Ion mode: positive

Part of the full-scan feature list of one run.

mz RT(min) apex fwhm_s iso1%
1139.581 40.02 7.5e3 9 -
382.029 40.05 2.8e4 9 -
378.017 40.05 7.8e3 25 -
727.329 40.05 7.8e3 43 -
308.000 40.08 2.4e4 14 -
189.018 40.08 1.4e4 25 -
341.250 40.08 1.1e4 21 -
405.460 40.08 8.9e3 17 -
1219.766 40.08 7.4e3 11 -
1120.654 40.08 5.6e3 25 -
188.017 40.11 2.2e4 49 -
628.194 40.11 1.9e4 13 -
223.591 40.11 1.2e4 90 -
311.994 40.11 1.1e4 9 -
345.282 40.11 1.1e4 39 -
540.956 40.11 7.7e3 50 -
405.200 40.11 7.5e3 21 -
541.281 40.14 3.3e4 21 -
778.522 40.14 1.8e4 44 -
493.116 40.14 1.1e4 23 -
811.901 40.14 1.1e4 29 -
609.238 40.14 8.2e3 49 -
188.019 40.17 2.2e4 39 -
540.604 40.17 1.7e4 16 -
480.157 40.17 1.4e4 14 -
376.022 40.17 8.6e3 14 -
609.315 40.17 7.5e3 14 -
810.436 40.20 1.7e4 211 -
117.589 40.20 1.2e4 27 -
552.354 40.20 1.1e4 11 -
307.994 40.20 5.2e3 9 -
376.305 40.23 2.8e4 7 -
612.207 40.23 1.0e4 21 -
308.000 40.26 2.0e4 11 -
117.589 40.26 1.2e4 46 -
726.388 40.26 7.8e3 14 -
612.288 40.29 1.2e4 115 -
391.284 40.29 1.1e4 85 -
304.646 40.29 9.9e3 36 -
235.173 40.32 8.4e3 14 -
266.232 40.35 3.9e4 22 -
470.356 40.35 2.5e4 28 -
610.210 40.35 8.6e3 14 -
376.287 40.38 1.4e4 24 -
405.209 40.38 1.0e4 36 -
239.211 40.38 6.0e3 16 -
405.460 40.38 5.3e3 12 -
381.035 40.41 3.9e4 9 -
332.279 40.41 1.5e4 10 -
541.614 40.41 1.2e4 28 -
626.279 40.41 8.3e3 12 -
117.591 40.41 7.4e3 23 -
610.273 40.44 1.9e4 28 -
315.093 40.44 1.7e4 51 -
327.271 40.44 1.6e4 25 -
343.266 40.44 1.5e4 12 -
338.334 40.44 9.2e3 24 -
811.438 40.44 7.0e3 13 -
599.409 40.47 1.9e4 10 -
540.603 40.47 1.2e4 34 -
143.118 40.47 8.7e3 35 -
562.344 40.47 8.4e3 39 -
382.029 40.49 2.6e4 44 -
299.148 40.52 2.9e4 10 -
420.332 40.52 2.8e4 13 -
1119.764 40.52 8.5e3 25 -
531.274 40.54 3.7e4 8 48
189.018 40.54 1.6e4 34 -
1125.609 40.54 1.1e4 33 -
810.957 40.54 9.6e3 11 -
792.223 40.54 9.4e3 8 -
532.306 40.54 8.9e3 9 -
846.396 40.57 3.5e4 9 44
846.424 40.57 3.4e4 9 55
541.281 40.57 3.3e4 26 -
794.235 40.57 3.0e4 11 -
460.269 40.57 2.6e4 9 -
1124.722 40.57 2.1e4 32 -
188.021 40.57 1.8e4 23 -
207.603 40.57 1.8e4 9 -
207.606 40.57 1.7e4 8 -
851.397 40.57 1.7e4 8 -
216.117 40.57 1.7e4 8 -
812.418 40.57 1.5e4 58 -
485.264 40.57 1.3e4 6 -
216.122 40.57 9.1e3 6 -
561.826 40.57 9.0e3 35 -
1017.517 40.60 3.4e4 11 106
437.193 40.60 2.7e4 11 -
698.535 40.60 2.6e4 6 -
216.119 40.60 2.0e4 11 -
790.203 40.60 2.0e4 11 36
516.295 40.60 1.8e4 8 -
223.588 40.60 1.2e4 25 -
377.047 40.60 8.5e3 8 -
207.604 40.60 7.8e3 9 -
790.264 40.60 7.8e3 11 -
497.311 40.62 2.8e4 8 -
253.086 40.62 2.4e4 13 -
216.115 40.62 1.4e4 13 -
